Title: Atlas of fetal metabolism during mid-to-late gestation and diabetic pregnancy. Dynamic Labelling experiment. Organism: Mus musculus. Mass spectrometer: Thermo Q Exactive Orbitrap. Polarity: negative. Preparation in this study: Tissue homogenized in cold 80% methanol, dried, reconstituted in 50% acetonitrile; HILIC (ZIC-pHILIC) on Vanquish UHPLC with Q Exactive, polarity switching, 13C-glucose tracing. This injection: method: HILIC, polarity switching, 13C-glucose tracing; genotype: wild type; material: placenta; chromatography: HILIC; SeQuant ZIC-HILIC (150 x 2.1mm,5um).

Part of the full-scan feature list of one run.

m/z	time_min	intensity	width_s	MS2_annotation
387.1638	7.22	7.4e5	25
362.0765	7.22	6.2e5	16
113.0231	7.22	4.5e5	35
98.0056	7.22	4.4e5	19
270.0646	7.22	3.0e5	13
175.0235	7.27	6.3e7	13
145.0605	7.27	1.3e7	26
359.0416	7.27	7.2e6	13
115.0023	7.27	6.1e6	13
358.0453	7.27	1.9e6	13
112.0502	7.27	1.6e6	26
174.0157	7.27	1.2e6	26
241.0109	7.27	6.7e5	13
375.0364	7.27	2.9e5	19
351.0558	7.27	2.6e5	10
108.0111	7.27	2.5e5	23
402.1634	7.27	2.5e5	13
195.0498	7.32	1.0e7	13
379.0677	7.32	1.8e6	16
131.0448	7.32	7.9e5	29
121.0282	7.32	5.2e5	16
165.0179	7.32	4.8e5	16
378.0715	7.32	4.3e5	16
399.0937	7.32	2.7e5	10
113.0343	7.32	2.5e5	29
346.0548	7.38	1.0e7	16
471.0689	7.38	1.6e6	13
271.0033	7.38	1.3e6	31
299.0238	7.38	2.8e5	35
196.0274	7.38	2.2e5	16
787.1148	7.44	5.1e5	13
376.1002	7.44	4.2e5	16
292.0579	7.44	2.6e5	13
367.0506	7.44	2.5e5	26
662.1000	7.49	3.4e6	29
540.0521	7.49	3.3e6	29
449.1070	7.49	1.5e6	16
127.0499	7.49	1.5e6	26
128.0339	7.49	1.1e6	29
209.0292	7.49	5.6e5	32
167.0424	7.49	3.8e5	16
333.0582	7.49	2.3e5	32
286.0594	7.59	2.3e7	25
324.0926	7.59	1.7e7	31
611.1592	7.59	8.5e6	13
166.0167	7.59	7.2e6	28
649.1926	7.59	1.0e6	13
116.0339	7.59	1.0e6	16
236.0766	7.59	7.5e5	31
573.1259	7.59	6.2e5	13
516.1188	7.59	4.9e5	16
671.1537	7.59	4.4e5	19
186.0395	7.59	3.7e5	31
619.1452	7.59	3.3e5	13
306.0825	7.59	3.2e5	13
595.1081	7.59	2.9e5	13
308.0414	7.59	2.6e5	13
633.1421	7.59	2.5e5	13
633.1205	7.64	2.8e5	16
188.0552	7.70	2.3e6	16
231.0612	7.70	7.5e5	13
161.0441	7.70	6.1e5	13
306.0755	7.70	5.9e5	28
242.9960	7.70	3.3e5	16
377.0007	7.70	2.5e5	16
214.0475	7.75	1.1e7	25
87.0073	7.75	9.8e5	19
383.0824	7.75	4.3e5	16
291.0826	7.75	3.8e5	31
146.0396	7.75	3.7e5	16
170.9955	7.75	3.0e5	38
809.1529	7.75	2.5e5	13
146.0444	7.80	8.8e7	13
128.0339	7.80	2.0e7	13
315.0799	7.80	1.6e6	13
166.0278	7.80	1.4e6	16
116.0339	7.80	8.9e5	12
261.0720	7.80	8.8e5	16
103.0580	7.80	5.3e5	13
539.1476	7.80	5.3e5	19
308.0978	7.80	5.0e5	13
218.0659	7.80	4.1e5	16
266.9392	7.80	3.6e5	13
243.0613	7.80	3.5e5	13
488.1605	7.80	3.0e5	16
337.0619	7.80	2.9e5	13
147.0416	7.80	2.6e5	13
493.1270	7.80	2.4e5	16
110.9839	7.86	2.4e6	12
78.9576	7.86	1.8e6	31
267.0714	7.86	1.1e6	12
188.9613	7.86	5.9e5	12
104.0339	7.86	5.2e5	28
280.0195	7.86	4.0e5	16
453.0996	7.86	3.7e5	12
247.0926	7.86	3.5e5	15
191.0185	7.91	2.3e6	79
74.0233	7.91	4.4e5	25
132.0287	7.96	2.6e7	9
87.0073	7.96	1.4e6	35
397.1132	7.96	2.3e5	12
96.9682	8.00	3.4e6	18
115.0022	8.00	2.6e6	25
114.0182	8.00	1.7e6	25
160.0601	8.00	4.2e5	25
132.0237	8.00	3.4e5	15
315.0948	8.00	2.2e5	25
174.0394	8.06	2.7e7	15
130.0496	8.06	2.7e6	25
301.0643	8.06	9.7e5	15
131.0812	8.06	7.6e5	22
247.0384	8.06	7.4e5	15
156.0288	8.06	5.5e5	15
272.0533	8.06	4.0e5	16
474.1447	8.06	3.1e5	25
343.0899	8.06	2.7e5	22
183.0397	8.06	2.6e5	15
273.0373	8.11	6.7e6	16
88.0390	8.11	3.5e6	31
294.0503	8.11	2.1e5	13
182.0574	8.16	2.3e6	31
300.0480	8.16	8.1e5	29
334.1245	8.22	1.4e6	25
244.0581	8.22	6.7e5	31
134.0457	8.22	6.6e5	19
122.9838	8.22	3.0e5	31
171.0051	8.27	6.5e6	23
112.0390	8.27	2.3e6	26
287.0488	8.27	9.7e5	16
190.0167	8.27	6.3e5	29
154.0107	8.27	5.0e5	16
326.0248	8.27	2.6e5	13
211.0002	8.32	2.8e5	29
428.0250	8.38	1.2e6	23
487.0984	8.38	1.1e6	23
274.1038	8.38	7.9e5	26
323.0276	8.43	4.9e6	26
429.0567	8.43	3.4e5	23
280.1029	8.43	2.8e5	20
363.0323	8.43	2.3e5	23
147.0285	8.48	4.1e6	32
117.0179	8.48	2.3e6	26
298.0229	8.48	9.8e5	23
209.0114	8.48	7.8e5	16
258.0376	8.48	7.0e5	29
558.0624	8.48	6.2e5	23
495.0406	8.48	2.8e5	13
316.0334	8.48	2.8e5	19
224.0223	8.48	2.7e5	16
343.0188	8.48	2.3e5	10
362.0305	8.48	2.2e5	16
210.0274	8.54	1.6e6	23
168.9894	8.54	9.0e5	26
232.0094	8.54	2.4e5	19
606.0724	8.59	3.0e7	23
302.5327	8.59	1.2e6	23
628.0541	8.59	6.2e5	16
426.0209	8.64	7.3e6	26
181.0163	8.64	3.0e5	26
448.1116	8.70	4.2e5	29
253.0491	8.70	3.2e5	29
202.0709	8.70	2.5e5	26
145.0128	8.70	2.4e5	26
243.0266	8.75	3.3e5	26
307.1502	8.75	2.2e5	19
179.0548	8.81	1.0e7	16
78.9576	8.81	4.4e6	16
613.1379	8.81	4.1e6	22
347.0386	8.81	1.7e6	19
281.0301	8.81	1.6e6	19
367.1038	8.81	1.6e6	13
161.0442	8.81	1.5e6	19
644.1788	8.81	1.3e6	19
303.0119	8.81	1.1e6	16
217.9880	8.81	8.5e5	16
233.0768	8.81	6.6e5	16
193.0342	8.81	5.7e5	22
361.0059	8.81	5.1e5	13
503.1602	8.81	4.4e5	26
366.1077	8.81	3.8e5	13
320.0742	8.81	3.7e5	13
170.9956	8.81	3.7e5	48
239.0333	8.81	3.4e5	13
340.9963	8.81	3.3e5	16
395.0623	8.81	3.3e5	16
444.0305	8.81	3.2e5	16
306.9883	8.81	2.7e5	16
351.0984	8.81	2.5e5	23
138.9787	8.81	2.4e5	23
260.0880	8.81	2.4e5	16
467.0896	8.81	2.4e5	16
139.0056	8.81	2.3e5	39
295.9655	8.81	2.2e5	16
270.9673	8.81	2.2e5	16
261.0067	8.81	2.1e5	16
328.0601	8.81	2.1e5	13
140.0104	8.86	2.1e7	26
333.0583	8.86	6.8e6	16
229.0109	8.86	4.3e6	23
291.0827	8.86	5.8e5	26
341.1077	8.86	5.0e5	26
383.1183	8.86	2.3e5	29
237.9877	8.91	1.7e6	16
219.9770	8.91	4.4e5	26
326.9878	8.91	3.8e5	20
105.0179	8.91	3.1e5	16
302.0638	8.91	3.1e5	23
321.0624	8.91	2.5e5	13
297.9546	8.91	2.4e5	16
400.9884	8.91	2.2e5	16
601.1367	8.97	6.5e5	19
322.0434	8.97	4.8e5	42
259.9699	8.97	4.6e5	19
335.9646	8.97	2.3e5	16
96.9682	9.02	9.9e6	13
274.1402	9.02	1.0e6	19
78.9576	9.08	4.2e6	23
238.9760	9.08	3.5e5	16
135.0171	9.08	3.2e5	26
71.0124	9.08	2.4e5	20
194.9453	9.13	3.3e6	16
176.9347	9.13	2.9e6	20
292.9226	9.13	8.6e5	16
216.9273	9.13	5.3e5	23
236.9016	9.13	4.9e5	29
254.9124	9.13	4.7e5	29
356.9982	9.13	4.5e5	19
314.9045	9.13	4.5e5	19
334.8786	9.13	4.2e5	13
610.1637	9.13	3.8e5	23
122.9054	9.13	3.0e5	26
158.9239	9.13	2.7e5	20
196.8936	9.13	2.6e5	13
308.0565	9.13	2.4e5	33
220.8827	9.13	2.4e5	20
414.8447	9.13	2.2e5	13
259.0216	9.19	3.2e6	23
168.9894	9.19	2.5e5	23
115.0023	9.24	7.7e6	26
445.0517	9.24	1.1e6	23
349.0207	9.24	1.0e6	13
275.0209	9.24	5.5e5	23
348.0244	9.24	2.7e5	13
289.0322	9.29	1.4e6	22
423.0210	9.29	1.0e6	26
560.1383	9.29	5.1e5	23
629.1328	9.29	4.8e5	19
422.0248	9.29	2.7e5	22
763.1893	9.40	4.3e5	29
135.0285	9.45	1.2e7	39
505.9865	9.45	7.8e6	22
207.0135	9.45	1.7e6	26
527.9689	9.45	3.0e5	19
625.9454	9.45	2.4e5	22
565.0457	9.50	1.8e7	23
314.0179	9.50	3.4e6	22
665.2126	9.50	2.1e6	22
404.0126	9.50	8.2e5	26
242.0330	9.50	7.4e5	22
152.9849	9.50	4.2e5	26
535.0352	9.50	4.1e5	22
282.0196	9.50	3.7e5	23
124.0060	9.56	1.1e7	26
195.9909	9.56	8.7e6	26
152.0009	9.56	5.4e6	26
482.1005	9.56	1.8e6	23
241.0109	9.61	1.7e6	23
587.0278	9.61	4.5e5	19
772.2166	9.61	2.7e5	20
685.0046	9.61	2.6e5	23
402.9937	9.67	2.0e6	20
362.0498	9.67	2.0e6	20
254.9809	9.72	3.0e5	31
271.9993	9.72	2.6e5	20
175.0348	9.72	2.2e5	20
259.0218	9.78	4.7e6	24
132.0289	9.78	4.5e5	20
194.9048	9.78	4.5e5	34
356.9984	9.78	2.5e5	20
425.0795	9.83	2.3e6	17
262.9623	9.83	5.4e5	20
174.9457	9.83	4.8e5	34
282.0282	9.83	3.5e5	24
234.9128	9.83	2.3e5	27
336.9989	9.83	2.3e5	20
184.9845	9.89	4.9e6	24
241.0586	9.89	5.3e5	27
445.0141	9.89	2.7e5	17
275.0877	9.95	1.5e6	20
226.9409	9.95	5.6e5	20
827.2657	9.95	4.1e5	20
366.9356	9.95	2.1e5	17
146.0446	10.01	1.7e6	21
128.0340	10.01	5.3e5	24
303.0826	10.01	3.7e5	17
102.0547	10.01	2.1e5	24
88.9867	10.07	1.2e6	10
165.0392	10.07	5.0e5	28
313.0033	10.07	4.1e5	28
190.0346	10.07	2.3e5	21
211.9955	10.12	2.6e5	20
288.9491	10.18	1.4e6	24
366.9257	10.18	3.1e5	24
96.9587	10.24	2.5e6	10
287.9527	10.24	3.4e5	24
210.9713	10.29	6.2e5	27
118.9407	10.29	6.0e5	24
270.9385	10.29	3.6e5	21
96.9587	10.35	1.2e7	20
194.9264	10.35	1.5e6	13
166.9738	10.35	8.6e5	17
216.9084	10.35	7.4e5	20
98.9545	10.35	5.9e5	23
264.9418	10.35	3.8e5	13
588.0733	10.35	3.5e5	20
94.9793	10.41	2.0e6	51
353.0034	10.41	2.8e5	17
258.9911	10.41	2.5e5	38
611.1429	10.46	2.1e7	17
305.0680	10.46	3.5e6	17
709.1103	10.46	2.7e6	17	C38H22FN6O4S2-
482.9598	10.46	1.7e6	20
731.0929	10.46	5.6e5	20
535.0827	10.46	3.7e5	17
244.9515	10.46	2.5e5	13
226.9408	10.46	2.4e5	13
633.1248	10.52	1.5e6	20
174.9362	10.52	9.3e5	23
252.9140	10.52	8.5e5	20
306.0662	10.52	2.7e5	17
554.1215	10.58	5.0e5	17
655.1068	10.58	2.8e5	23
194.9047	10.63	6.5e5	13
261.0722	10.63	6.3e5	17
247.0564	10.63	3.4e5	17
229.0456	10.63	2.6e5	17
336.0152	10.68	9.4e5	20
442.0158	10.68	6.4e5	17
129.0180	10.74	1.2e6	30
640.1382	10.74	4.4e5	20
85.0281	10.74	3.6e5	30
357.9969	10.74	2.2e5	16
173.0079	10.79	1.2e6	26
481.9757	10.79	3.2e5	16
191.0185	10.85	3.6e7	23
111.0074	10.85	6.9e6	23
294.9925	10.85	1.1e6	23
372.9695	10.85	6.8e5	23
87.0074	10.85	6.5e5	23
293.9964	10.85	2.8e5	23
213.0006	10.85	2.6e5	20
604.0681	10.90	1.3e6	20
626.0500	10.90	2.3e5	20
94.9793	10.96	2.0e6	36
338.9877	11.01	2.4e6	20
360.9697	11.01	5.3e5	23
174.9457	11.07	2.8e5	50
304.0778	11.18	4.0e5	17
286.0674	11.18	2.2e5	17
159.1126	11.24	3.6e5	17
521.9817	11.46	4.5e5	20
579.0252	11.63	2.8e5	17
85.0281	11.63	2.4e5	17
323.1451	11.80	9.7e5	16
485.1972	11.85	3.4e5	16
497.0638	11.85	3.0e5	16
145.0968	11.91	1.2e7	17
313.1850	11.91	1.3e6	20
319.0625	11.91	7.9e5	20
169.0970	11.91	4.6e5	243
185.0895	11.91	4.1e5	23
265.0564	11.91	3.2e5	20
170.9956	11.91	2.4e5	236
173.9562	12.23	2.3e5	179
94.9793	12.29	2.5e6	23
173.1032	12.34	6.4e6	19
131.0812	12.34	2.7e6	19
172.9567	12.34	2.3e6	179
154.9461	12.34	1.7e6	179
195.0852	12.34	1.2e6	19
369.1968	12.34	9.3e5	13
178.0586	12.34	7.7e5	19
235.0779	12.34	4.1e5	19
156.0765	12.34	2.3e5	19
301.0498	12.34	2.2e5	23
320.0614	12.56	2.8e6	13
302.0510	12.56	2.6e6	13
194.9047	12.56	1.8e6	67
116.9272	12.56	1.2e6	155
240.0505	12.56	8.2e5	13
342.0432	12.56	8.0e5	13	C11H13NNaO10-
272.8826	12.56	3.5e5	43
195.9047	12.56	2.9e5	49
364.0253	12.56	2.9e5	16
187.1189	12.72	1.2e6	20
232.9238	13.05	5.6e5	182
166.0531	13.75	1.9e6	350
328.9242	13.93	2.4e5	133
94.9793	14.04	2.4e6	32
94.9793	14.34	2.4e6	51
